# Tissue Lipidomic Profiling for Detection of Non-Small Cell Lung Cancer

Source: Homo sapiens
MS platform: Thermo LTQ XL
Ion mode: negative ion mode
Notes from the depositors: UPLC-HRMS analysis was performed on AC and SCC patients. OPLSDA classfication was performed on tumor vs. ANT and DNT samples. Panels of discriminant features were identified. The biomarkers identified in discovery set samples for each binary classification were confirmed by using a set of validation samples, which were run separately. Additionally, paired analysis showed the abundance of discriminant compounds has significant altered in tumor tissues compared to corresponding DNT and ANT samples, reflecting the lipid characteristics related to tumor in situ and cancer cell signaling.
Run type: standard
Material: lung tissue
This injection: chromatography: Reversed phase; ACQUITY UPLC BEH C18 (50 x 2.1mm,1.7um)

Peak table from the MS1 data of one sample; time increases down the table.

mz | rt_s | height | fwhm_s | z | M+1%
135.0436 | 821 | 1.8e4 | 32 | - | -
112.0388 | 821 | 1.5e4 | 11 | - | -
674.9125 | 821 | 1.4e4 | 6 | - | -
280.9378 | 822 | 2.4e4 | 17 | - | -
112.9880 | 822 | 2.2e4 | 13 | - | -
156.9796 | 822 | 1.9e4 | 18 | - | -
695.4651 | 822 | 1.7e4 | 22 | - | -
286.9891 | 822 | 1.7e4 | 12 | - | -
170.0176 | 822 | 1.6e4 | 6 | - | -
201.0406 | 822 | 1.3e4 | 15 | - | -
227.0917 | 822 | 1.3e4 | 15 | - | -
147.0185 | 823 | 2.1e4 | 28 | - | -
247.0353 | 823 | 2.0e4 | 50 | - | -
197.0449 | 823 | 1.8e4 | 25 | - | -
220.9781 | 823 | 1.5e4 | 9 | - | -
223.0277 | 823 | 1.4e4 | 11 | - | -
922.5061 | 824 | 2.0e4 | 24 | - | -
930.4739 | 824 | 1.8e4 | 21 | - | -
249.1489 | 825 | 2.4e4 | 48 | - | -
207.1015 | 825 | 1.7e4 | 170 | - | -
126.0293 | 827 | 1.8e4 | 44 | - | -
183.0035 | 828 | 2.0e4 | 24 | - | -
403.2637 | 829 | 1.7e4 | 38 | - | -
114.0180 | 829 | 1.2e4 | 12 | - | -
161.0342 | 829 | 1.1e4 | 8 | - | -
838.5592 | 830 | 2.2e4 | 37 | - | -
200.0561 | 830 | 2.0e4 | 70 | - | -
822.6433 | 830 | 2.0e4 | 6 | - | -
184.0606 | 830 | 1.8e4 | 18 | - | -
175.9582 | 830 | 1.6e4 | 13 | - | -
207.0499 | 830 | 1.6e4 | 24 | - | -
244.0820 | 830 | 1.3e4 | 11 | - | -
859.6898 | 831 | 1.7e4 | 30 | - | -
367.9061 | 831 | 1.7e4 | 9 | - | -
814.5586 | 831 | 1.6e4 | 7 | - | -
678.5475 | 831 | 1.5e4 | 12 | - | -
158.8916 | 831 | 1.5e4 | 19 | - | -
223.0360 | 831 | 1.3e4 | 6 | - | -
253.1438 | 831 | 1.1e4 | 7 | - | -
796.6276 | 832 | 2.1e4 | 18 | - | -
164.8941 | 832 | 1.9e4 | 7 | - | -
110.0231 | 832 | 1.8e4 | 93 | - | -
361.1627 | 832 | 1.8e4 | 12 | - | -
166.0496 | 832 | 1.6e4 | 8 | - | -
700.5001 | 834 | 2.3e4 | 32 | - | -
167.0346 | 834 | 2.2e4 | 52 | - | -
149.0342 | 834 | 1.7e4 | 14 | - | -
196.0611 | 834 | 1.6e4 | 19 | - | -
175.0136 | 834 | 1.3e4 | 12 | - | -
122.0313 | 835 | 2.0e4 | 43 | - | -
226.0359 | 835 | 1.8e4 | 41 | - | -
199.0608 | 835 | 1.7e4 | 75 | - | -
187.0608 | 835 | 1.5e4 | 13 | - | -
699.9132 | 835 | 1.2e4 | 8 | - | -
649.5131 | 836 | 2.4e4 | 40 | - | -
223.0965 | 836 | 1.6e4 | 8 | - | -
243.0151 | 836 | 1.4e4 | 15 | - | -
267.1961 | 836 | 1.1e4 | 7 | - | -
894.6203 | 837 | 1.8e4 | 19 | - | -
744.5539 | 837 | 1.6e4 | 8 | - | -
103.0384 | 837 | 1.6e4 | 18 | - | -
174.0007 | 838 | 2.2e4 | 67 | - | -
225.1122 | 838 | 2.2e4 | 64 | - | -
167.0085 | 838 | 1.8e4 | 50 | - | -
198.9405 | 838 | 1.7e4 | 24 | - | -
656.8853 | 838 | 1.6e4 | 5 | - | -
189.0294 | 838 | 1.5e4 | 19 | - | -
245.0670 | 838 | 1.4e4 | 31 | - | -
193.0499 | 838 | 1.3e4 | 11 | - | -
220.9781 | 838 | 1.2e4 | 11 | - | -
233.1021 | 840 | 1.9e4 | 19 | - | -
194.0195 | 840 | 1.8e4 | 67 | - | -
250.1442 | 840 | 1.8e4 | 7 | - | -
187.8875 | 840 | 1.4e4 | 28 | - | -
180.0067 | 840 | 1.2e4 | 17 | - | -
145.0141 | 841 | 2.0e4 | 33 | - | -
177.0543 | 841 | 1.6e4 | 8 | - | -
257.9538 | 842 | 1.9e4 | 15 | - | -
219.9829 | 842 | 1.5e4 | 14 | - | -
333.9375 | 842 | 1.4e4 | 24 | - | -
223.0361 | 842 | 1.4e4 | 6 | - | -
203.0590 | 842 | 1.2e4 | 11 | - | -
146.9598 | 843 | 2.4e4 | 125 | - | -
127.0749 | 843 | 1.7e4 | 37 | - | -
186.0125 | 843 | 1.3e4 | 11 | - | -
124.0388 | 844 | 1.6e4 | 12 | - | -
541.2253 | 844 | 1.5e4 | 14 | - | -
221.0811 | 846 | 2.0e4 | 32 | - | -
191.0337 | 846 | 1.8e4 | 15 | - | -
173.0092 | 846 | 1.7e4 | 11 | - | -
141.0906 | 846 | 1.4e4 | 8 | - | -
309.2065 | 846 | 1.2e4 | 8 | - | -
271.9895 | 847 | 2.3e4 | 47 | - | -
226.9652 | 847 | 2.0e4 | 65 | - | -
209.0093 | 847 | 1.8e4 | 54 | - | -
408.1716 | 847 | 1.5e4 | 12 | - | -
188.0997 | 847 | 1.4e4 | 39 | - | -
244.0819 | 847 | 1.3e4 | 15 | - | -
170.0175 | 847 | 1.2e4 | 6 | - | -
510.8800 | 848 | 2.1e4 | 44 | - | -
521.9118 | 848 | 2.1e4 | 12 | - | -
173.0453 | 848 | 2.1e4 | 37 | - | -
101.0367 | 848 | 1.9e4 | 14 | - | -
141.0883 | 848 | 1.9e4 | 22 | - | -
473.3053 | 848 | 1.8e4 | 50 | - | -
361.1627 | 848 | 1.8e4 | 19 | - | -
525.2306 | 848 | 1.7e4 | 35 | - | -
163.9976 | 848 | 1.3e4 | 17 | - | -
176.0340 | 848 | 1.2e4 | 30 | - | -
214.1438 | 849 | 1.9e4 | 135 | - | -
582.8794 | 849 | 1.9e4 | 54 | - | -
534.9213 | 849 | 1.9e4 | 51 | - | -
674.9124 | 849 | 1.8e4 | 18 | - | -
186.0296 | 849 | 1.6e4 | 26 | - | -
126.0293 | 849 | 1.5e4 | 35 | - | -
154.0396 | 849 | 1.4e4 | 18 | - | -
156.0651 | 849 | 1.3e4 | 12 | - | -
180.9881 | 849 | 1.2e4 | 15 | - | -
308.0982 | 850 | 2.3e4 | 103 | - | -
266.9514 | 850 | 2.0e4 | 18 | - | -
124.0024 | 850 | 1.9e4 | 25 | - | -
201.9397 | 850 | 1.7e4 | 24 | - | -
175.9581 | 850 | 1.6e4 | 18 | - | -
194.0455 | 850 | 1.6e4 | 13 | - | -
276.1963 | 850 | 1.6e4 | 7 | - | -
204.0291 | 850 | 1.5e4 | 21 | - | -
172.0251 | 850 | 1.5e4 | 11 | - | -
197.9576 | 850 | 1.3e4 | 22 | - | -
263.1646 | 851 | 1.8e4 | 27 | - | -
104.0238 | 851 | 1.7e4 | 53 | - | -
308.9156 | 851 | 1.5e4 | 11 | - | -
184.0503 | 851 | 1.5e4 | 9 | - | -
164.9260 | 851 | 1.2e4 | 18 | - | -
506.3346 | 851 | 1.1e4 | 11 | - | -
459.0674 | 853 | 1.8e4 | 7 | - | -
414.9114 | 853 | 1.6e4 | 62 | - | -
186.0045 | 853 | 1.5e4 | 17 | - | -
137.0384 | 853 | 1.4e4 | 8 | - | -
444.8903 | 853 | 1.3e4 | 9 | - | -
186.9967 | 853 | 1.3e4 | 11 | - | -
176.0452 | 856 | 1.6e4 | 37 | - | -
168.0291 | 856 | 1.4e4 | 21 | - | -
167.0700 | 857 | 2.4e4 | 109 | - | -
134.8634 | 857 | 1.7e4 | 26 | - | -
241.1799 | 857 | 1.2e4 | 12 | - | -
182.0451 | 859 | 1.8e4 | 24 | - | -
203.0590 | 859 | 1.7e4 | 18 | - | -
229.9149 | 859 | 1.4e4 | 20 | - | -
193.0142 | 860 | 2.3e4 | 121 | - | -
201.0759 | 860 | 1.7e4 | 40 | - | -
180.0034 | 860 | 1.4e4 | 21 | - | -
266.9514 | 861 | 1.7e4 | 32 | - | -
161.8927 | 861 | 1.6e4 | 47 | - | -
255.8214 | 861 | 1.6e4 | 9 | - | -
201.9397 | 861 | 1.4e4 | 6 | - | -
248.8485 | 861 | 1.3e4 | 14 | - | -
206.0195 | 861 | 1.3e4 | 8 | - | -
135.0548 | 861 | 1.3e4 | 11 | - | -
221.0810 | 862 | 1.7e4 | 18 | - | -
170.0176 | 862 | 1.7e4 | 8 | - | -
171.0298 | 863 | 2.0e4 | 25 | - | -
153.0542 | 863 | 1.9e4 | 25 | - | -
187.0606 | 863 | 1.7e4 | 25 | - | -
295.9498 | 863 | 1.6e4 | 11 | - | -
252.0158 | 863 | 1.3e4 | 50 | - | -
164.8941 | 864 | 1.9e4 | 57 | - | -
199.1328 | 864 | 1.5e4 | 13 | - | -
227.0764 | 864 | 1.3e4 | 6 | - | -
219.9829 | 864 | 1.2e4 | 9 | - | -
341.0484 | 866 | 2.4e4 | 79 | - | -
180.0066 | 866 | 1.8e4 | 86 | - | -
219.8444 | 866 | 1.7e4 | 27 | - | -
280.9377 | 866 | 1.5e4 | 54 | - | -
175.9582 | 866 | 1.4e4 | 21 | - | -
196.0612 | 866 | 1.1e4 | 8 | - | -
177.0908 | 867 | 2.0e4 | 57 | - | -
212.0385 | 867 | 2.0e4 | 58 | - | -
195.0657 | 868 | 1.7e4 | 22 | - | -
309.1705 | 868 | 1.4e4 | 28 | - | -
309.2067 | 868 | 1.3e4 | 8 | - | -
194.0810 | 868 | 1.1e4 | 13 | - | -
165.0543 | 869 | 1.7e4 | 50 | - | -
154.0495 | 870 | 2.2e4 | 11 | - | -
238.0723 | 870 | 2.1e4 | 28 | - | -
207.0499 | 870 | 2.0e4 | 58 | - | -
184.0502 | 870 | 1.7e4 | 14 | - | -
217.0258 | 870 | 1.6e4 | 14 | - | -
206.0196 | 870 | 1.5e4 | 20 | - | -
195.1015 | 870 | 1.4e4 | 21 | - | -
215.8366 | 870 | 1.2e4 | 31 | - | -
166.0142 | 872 | 2.0e4 | 44 | - | -
102.9552 | 872 | 1.9e4 | 72 | - | -
147.0185 | 872 | 1.8e4 | 47 | - | -
139.9974 | 872 | 1.8e4 | 54 | - | -
185.0448 | 873 | 1.9e4 | 60 | - | -
117.9271 | 873 | 1.3e4 | 11 | - | -
164.0452 | 874 | 1.3e4 | 7 | - | -
245.0669 | 874 | 1.3e4 | 7 | - | -
173.0091 | 874 | 1.2e4 | 7 | - | -
333.9375 | 875 | 1.8e4 | 35 | - | -
263.1646 | 875 | 1.8e4 | 9 | - | -
183.0035 | 875 | 1.6e4 | 50 | - | -
176.0340 | 875 | 1.6e4 | 11 | - | -
233.1021 | 875 | 1.5e4 | 31 | - | -
406.1839 | 875 | 1.3e4 | 8 | - | -
161.0342 | 876 | 1.8e4 | 51 | - | -
231.0151 | 876 | 1.2e4 | 13 | - | -
174.0297 | 876 | 1.2e4 | 13 | - | -
182.0450 | 877 | 1.9e4 | 89 | - | -
241.1438 | 877 | 1.5e4 | 13 | - | -
151.0498 | 877 | 1.2e4 | 15 | - | -
181.0606 | 877 | 1.1e4 | 13 | - | -
114.0180 | 879 | 1.9e4 | 12 | - | -
219.0446 | 879 | 1.4e4 | 18 | - | -
102.0081 | 879 | 1.3e4 | 17 | - | -
558.9233 | 879 | 1.3e4 | 12 | - | -
226.0359 | 880 | 1.5e4 | 13 | - | -
271.1908 | 880 | 1.4e4 | 17 | - | -
191.0338 | 880 | 1.2e4 | 8 | - | -
101.0367 | 880 | 1.2e4 | 8 | - | -
135.0549 | 880 | 1.0e4 | 5 | - | -
167.0085 | 881 | 1.8e4 | 84 | - | -
469.9117 | 881 | 1.7e4 | 14 | - | -
204.0290 | 881 | 1.7e4 | 20 | - | -
295.9500 | 881 | 1.3e4 | 5 | - | -
241.1073 | 881 | 1.1e4 | 8 | - | -
178.0245 | 882 | 1.5e4 | 26 | - | -
536.8829 | 882 | 1.5e4 | 30 | - | -
231.0513 | 882 | 1.4e4 | 9 | - | -
219.9828 | 882 | 1.4e4 | 21 | - | -
112.9809 | 883 | 1.9e4 | 13 | - | -
196.0612 | 883 | 1.6e4 | 8 | - | -
102.9551 | 883 | 1.4e4 | 11 | - | -
202.0353 | 883 | 1.2e4 | 9 | - | -
195.1014 | 885 | 1.4e4 | 24 | - | -
424.3296 | 885 | 1.2e4 | 5 | - | -
185.0056 | 885 | 1.2e4 | 15 | - | -
137.0384 | 885 | 1.1e4 | 11 | - | -
219.0146 | 885 | 1.0e4 | 9 | - | -
184.0139 | 886 | 1.4e4 | 22 | - | -
245.0673 | 887 | 1.8e4 | 5 | - | -
296.8893 | 887 | 1.2e4 | 7 | - | -
320.9837 | 887 | 1.1e4 | 12 | - | -
184.8885 | 888 | 1.6e4 | 19 | - | -
127.9973 | 888 | 1.0e4 | 8 | - | -
368.8887 | 888 | 1.0e4 | 9 | - | -
102.0081 | 889 | 1.9e4 | 28 | - | -
163.9975 | 889 | 1.9e4 | 44 | - | -
213.0759 | 889 | 1.5e4 | 11 | - | -
255.1595 | 890 | 1.8e4 | 8 | - | -
204.0291 | 890 | 1.4e4 | 26 | - | -
154.0396 | 890 | 1.1e4 | 20 | - | -
176.0340 | 890 | 1.1e4 | 13 | - | -
283.2636 | 892 | 2.1e4 | 76 | - | -
170.0346 | 892 | 1.9e4 | 27 | - | -
125.0341 | 892 | 1.5e4 | 8 | - | -
124.0024 | 892 | 1.5e4 | 34 | - | -
226.8002 | 892 | 1.5e4 | 5 | - | -
240.0155 | 892 | 1.3e4 | 8 | - | -
200.0561 | 892 | 1.3e4 | 9 | - | -
129.9689 | 892 | 9.8e3 | 9 | - | -
112.9799 | 893 | 2.2e4 | 21 | - | -
647.4642 | 893 | 1.5e4 | 11 | - | -
143.0236 | 893 | 1.3e4 | 21 | - | -
203.0591 | 893 | 1.1e4 | 12 | - | -
220.9781 | 894 | 1.3e4 | 17 | - | -
210.0764 | 894 | 1.3e4 | 6 | - | -
173.0091 | 895 | 1.7e4 | 26 | - | -
395.2432 | 895 | 1.6e4 | 11 | - | -
241.1437 | 895 | 1.5e4 | 9 | - | -
471.9821 | 896 | 1.9e4 | 82 | - | -
308.9156 | 896 | 1.7e4 | 33 | - | -
189.0293 | 896 | 1.4e4 | 9 | - | -
211.8815 | 896 | 1.4e4 | 37 | - | -
117.9175 | 896 | 1.2e4 | 6 | - | -
188.8864 | 898 | 1.9e4 | 64 | - | -
166.0496 | 898 | 1.9e4 | 24 | - | -
171.0298 | 898 | 1.8e4 | 8 | - | -
233.1022 | 898 | 1.6e4 | 11 | - | -
221.0811 | 898 | 1.3e4 | 14 | - | -
183.0034 | 899 | 2.0e4 | 159 | - | -
174.0006 | 899 | 1.4e4 | 5 | - | -
156.0652 | 899 | 1.3e4 | 11 | - | -
156.0291 | 899 | 1.3e4 | 8 | - | -
209.0452 | 899 | 9.9e3 | 12 | - | -
309.1704 | 900 | 1.7e4 | 7 | - | -
226.0359 | 900 | 1.6e4 | 74 | - | -
126.0293 | 900 | 1.6e4 | 24 | - | -
243.9522 | 900 | 1.3e4 | 17 | - | -
261.9768 | 900 | 1.1e4 | 9 | - | -
127.0749 | 901 | 1.9e4 | 140 | - | -
117.9271 | 901 | 1.9e4 | 26 | - | -
263.1647 | 901 | 1.7e4 | 26 | - | -
266.9513 | 901 | 1.4e4 | 15 | - | -
578.8672 | 901 | 1.2e4 | 7 | - | -
164.0450 | 901 | 1.1e4 | 5 | - | -
667.0611 | 902 | 2.0e4 | 20 | - | -
118.0282 | 902 | 1.9e4 | 34 | - | -
161.8927 | 902 | 1.6e4 | 38 | - | -
296.0673 | 902 | 1.3e4 | 7 | - | -
252.0884 | 902 | 1.3e4 | 13 | - | -
339.1994 | 903 | 1.7e4 | 41 | - | -
401.9246 | 903 | 1.4e4 | 14 | - | -
251.0918 | 903 | 1.3e4 | 11 | - | -
219.1016 | 903 | 1.2e4 | 13 | - | -
723.9793 | 905 | 2.2e4 | 13 | - | -
217.0256 | 905 | 1.8e4 | 13 | - | -
209.0093 | 905 | 1.6e4 | 24 | - | -
188.0996 | 905 | 1.6e4 | 33 | - | -
186.9966 | 905 | 1.6e4 | 9 | - | -
558.9231 | 905 | 1.4e4 | 11 | - | -
178.9924 | 905 | 1.3e4 | 26 | - | -
135.0548 | 905 | 1.0e4 | 9 | - | -
112.9879 | 906 | 2.1e4 | 7 | - | -
332.0593 | 906 | 1.8e4 | 50 | - | -
186.0296 | 906 | 1.6e4 | 52 | - | -
341.0484 | 907 | 2.1e4 | 33 | - | -
255.9285 | 907 | 1.8e4 | 37 | - | -
128.0086 | 907 | 1.6e4 | 21 | - | -
430.9261 | 907 | 1.4e4 | 18 | - | -
444.8895 | 907 | 1.3e4 | 12 | - | -
186.0045 | 907 | 1.1e4 | 28 | - | -
161.0342 | 908 | 1.6e4 | 9 | - | -
112.9801 | 909 | 2.2e4 | 15 | - | -
176.0452 | 909 | 1.4e4 | 30 | - | -
184.0139 | 909 | 1.4e4 | 15 | - | -
161.0230 | 909 | 1.3e4 | 20 | - | -
334.0750 | 911 | 2.3e4 | 197 | - | -
215.0915 | 911 | 1.7e4 | 24 | - | -
187.1326 | 911 | 1.7e4 | 28 | - | -
241.1437 | 911 | 1.5e4 | 39 | - | -
257.9536 | 911 | 1.3e4 | 14 | - | -
135.9694 | 911 | 1.3e4 | 13 | - | -
525.2306 | 912 | 1.9e4 | 82 | - | -
145.0141 | 912 | 1.7e4 | 39 | - | -
295.9504 | 912 | 1.7e4 | 26 | - | -
221.0811 | 912 | 1.6e4 | 5 | - | -
567.0807 | 912 | 1.5e4 | 6 | - | -
170.0346 | 912 | 1.3e4 | 6 | - | -
201.0758 | 913 | 1.8e4 | 27 | - | -
240.9995 | 913 | 1.7e4 | 32 | - | -
189.0293 | 913 | 1.6e4 | 67 | - | -
406.1840 | 913 | 1.5e4 | 9 | - | -
149.9753 | 913 | 1.5e4 | 51 | - | -
261.9768 | 913 | 1.5e4 | 12 | - | -
110.0231 | 913 | 1.4e4 | 20 | - | -
233.9296 | 913 | 1.3e4 | 13 | - | -
210.0763 | 913 | 1.3e4 | 15 | - | -
541.2252 | 913 | 1.3e4 | 7 | - | -
198.9654 | 913 | 1.2e4 | 6 | - | -
111.0435 | 913 | 1.0e4 | 12 | - | -
276.1962 | 914 | 2.0e4 | 134 | - | -
163.0599 | 915 | 2.3e4 | 114 | - | -
179.0338 | 915 | 2.1e4 | 54 | - | -
211.1328 | 915 | 1.9e4 | 61 | - | -
187.0604 | 915 | 1.5e4 | 34 | - | -
185.0055 | 915 | 1.5e4 | 26 | - | -
745.4825 | 915 | 1.3e4 | 5 | - | -
221.8414 | 915 | 1.3e4 | 13 | - | -
156.0651 | 915 | 1.3e4 | 5 | - | -
154.0495 | 916 | 2.0e4 | 97 | - | -
309.1704 | 916 | 1.9e4 | 7 | - | -
206.0196 | 916 | 1.1e4 | 14 | - | -
139.9974 | 918 | 1.9e4 | 15 | - | -
172.0252 | 918 | 1.6e4 | 47 | - | -
257.2114 | 918 | 1.5e4 | 27 | - | -
213.0759 | 918 | 1.5e4 | 11 | - | -
181.0605 | 918 | 1.4e4 | 9 | - | -
178.0132 | 918 | 1.2e4 | 24 | - | -
136.8707 | 918 | 1.1e4 | 20 | - | -
209.1172 | 919 | 2.4e4 | 92 | - | -
153.0542 | 919 | 1.7e4 | 26 | - | -
172.0139 | 919 | 1.3e4 | 7 | - | -
188.9929 | 919 | 1.2e4 | 22 | - | -
141.0191 | 921 | 2.3e4 | 11 | - | -
187.8875 | 921 | 2.2e4 | 58 | - | -
197.0448 | 921 | 1.9e4 | 82 | - | -
251.0918 | 921 | 1.8e4 | 13 | - | -
164.8942 | 921 | 1.8e4 | 18 | - | -
184.8884 | 921 | 1.7e4 | 9 | - | -
199.0609 | 921 | 1.7e4 | 26 | - | -
281.2479 | 922 | 1.9e4 | 174 | - | -
325.1836 | 922 | 1.7e4 | 7 | - | -
209.0812 | 922 | 1.4e4 | 17 | - | -
873.6085 | 922 | 1.3e4 | 13 | - | -
166.0496 | 922 | 1.2e4 | 7 | - | -
233.1021 | 924 | 1.8e4 | 26 | - | -
117.9175 | 924 | 1.5e4 | 7 | - | -
308.9155 | 924 | 1.5e4 | 21 | - | -
219.9828 | 924 | 1.3e4 | 12 | - | -
136.0024 | 924 | 1.0e4 | 7 | - | -
184.0606 | 925 | 2.1e4 | 34 | - | -
308.9834 | 925 | 1.6e4 | 17 | - | -
125.0340 | 925 | 1.6e4 | 19 | - | -
102.0081 | 925 | 1.4e4 | 13 | - | -
240.9996 | 925 | 1.3e4 | 8 | - | -
309.2065 | 925 | 1.2e4 | 6 | - | -
161.8842 | 925 | 1.0e4 | 7 | - | -
161.9770 | 926 | 2.0e4 | 54 | - | -
221.0297 | 926 | 1.7e4 | 61 | - | -
